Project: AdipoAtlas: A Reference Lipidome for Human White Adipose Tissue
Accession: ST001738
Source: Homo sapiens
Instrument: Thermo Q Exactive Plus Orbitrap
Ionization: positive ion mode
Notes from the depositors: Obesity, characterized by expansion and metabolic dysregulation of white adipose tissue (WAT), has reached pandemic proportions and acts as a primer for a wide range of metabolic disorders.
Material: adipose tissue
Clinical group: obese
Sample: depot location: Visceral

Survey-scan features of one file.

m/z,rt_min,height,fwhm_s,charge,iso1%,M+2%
317.269,1.19,4.3e5,4,-,-,-
402.270,1.19,4.0e5,12,-,-,-
358.368,1.19,3.7e5,6,-,-,-
512.278,1.19,3.6e5,8,-,-,-
330.228,1.19,3.5e5,5,-,-,-
199.133,1.19,3.2e5,8,-,-,-
946.631,1.19,3.2e5,11,-,-,-
235.169,1.19,3.0e5,8,-,-,-
762.557,1.19,2.8e5,10,-,-,-
796.542,1.19,2.7e5,7,-,-,-
332.280,1.19,2.7e5,6,-,-,-
315.253,1.19,2.4e5,9,-,-,-
257.175,1.19,2.3e5,7,-,-,-
215.164,1.19,2.3e5,13,-,-,-
201.149,1.19,2.1e5,4,-,-,-
209.116,1.19,2.1e5,2,-,-,-
203.177,1.19,2.0e5,5,-,-,-
300.281,1.19,1.9e5,39,-,-,-
512.344,1.19,1.8e5,4,-,-,-
356.352,1.19,1.8e5,3,-,-,-
301.216,1.20,4.4e5,5,-,-,-
281.248,1.20,4.2e5,5,-,-,-
390.296,1.20,3.8e5,9,2,49,-
239.164,1.20,3.6e5,10,-,-,-
299.201,1.20,3.2e5,3,-,-,-
213.149,1.20,3.2e5,22,-,-,-
333.167,1.20,3.0e5,5,-,-,-
319.227,1.20,2.9e5,6,-,-,-
298.246,1.20,2.7e5,5,-,-,-
187.133,1.20,2.6e5,4,-,-,-
283.190,1.20,2.6e5,12,-,-,-
271.190,1.20,2.4e5,3,-,-,-
285.206,1.20,2.4e5,10,-,-,-
302.233,1.20,2.3e5,4,-,-,-
423.287,1.20,2.3e5,3,-,-,-
223.169,1.20,2.2e5,6,-,-,-
411.319,1.20,2.1e5,5,-,-,-
193.122,1.20,2.0e5,8,-,-,-
729.017,1.20,1.9e5,7,-,-,-
255.196,1.20,1.7e5,4,-,-,-
404.311,1.21,5.7e5,11,2,48,-
155.107,1.21,5.5e5,5,-,-,-
267.196,1.21,4.1e5,5,-,-,-
241.180,1.21,3.6e5,8,-,-,-
214.084,1.21,3.5e5,15,-,-,-
291.180,1.21,2.9e5,4,-,-,-
173.117,1.21,2.7e5,3,-,-,-
356.243,1.21,2.7e5,4,-,-,-
214.095,1.21,2.4e5,12,-,-,-
344.207,1.21,2.3e5,6,-,-,-
296.230,1.21,2.2e5,3,-,-,-
172.133,1.21,2.0e5,7,-,-,-
270.206,1.21,1.9e5,4,-,-,-
199.169,1.21,1.9e5,3,-,-,-
179.107,1.21,1.9e5,6,-,-,-
213.135,1.21,1.8e5,4,-,-,-
267.159,1.21,1.8e5,4,-,-,-
228.179,1.21,3.7e5,16,-,-,-
229.143,1.21,3.5e5,6,-,-,-
215.128,1.21,2.9e5,8,-,-,-
281.175,1.21,2.7e5,6,-,-,-
307.147,1.21,2.5e5,3,-,-,-
259.154,1.21,2.2e5,9,-,-,-
237.149,1.21,1.8e5,4,-,-,-
273.084,1.22,1.5e6,5,-,-,-
159.028,1.22,1.3e6,9,-,-,-
272.222,1.22,1.2e6,4,-,-,-
207.099,1.22,7.2e5,3,-,-,-
308.207,1.22,4.7e5,4,-,-,-
254.212,1.22,4.7e5,5,-,-,-
213.017,1.22,4.4e5,4,-,-,-
209.117,1.22,2.7e5,8,-,-,-
422.313,1.22,2.6e5,10,-,-,-
254.102,1.22,2.4e5,5,-,-,-
195.099,1.22,2.3e5,5,-,-,-
196.097,1.22,2.3e5,9,-,-,-
215.012,1.22,2.2e5,2,-,-,-
185.117,1.23,1.9e6,20,-,-,-
436.328,1.23,6.8e5,10,1,30,-
918.600,1.23,6.4e5,15,1,49,-
261.017,1.23,4.1e5,4,-,-,-
542.239,1.23,3.8e5,9,-,-,-
350.207,1.23,3.8e5,7,-,-,-
202.144,1.23,2.5e5,9,-,-,-
504.346,1.24,1.3e6,14,1,26,-
182.093,1.24,1.2e6,11,-,-,-
834.578,1.24,1.1e6,10,1,48,-
518.361,1.24,4.6e5,15,-,-,-
383.288,1.24,3.7e5,8,-,-,-
241.143,1.24,3.2e5,10,-,-,-
181.108,1.24,2.5e5,8,-,-,-
344.241,1.24,2.4e5,6,-,-,-
221.153,1.24,2.2e5,8,-,-,-
227.201,1.24,2.0e5,7,-,-,-
454.301,1.24,2.0e5,10,-,-,-
506.457,1.24,1.8e5,7,-,-,-
258.207,1.25,3.3e5,4,-,-,-
330.337,1.25,3.1e5,8,-,-,-
323.222,1.25,1.9e5,5,-,-,-
279.155,1.26,4.7e5,11,-,-,-
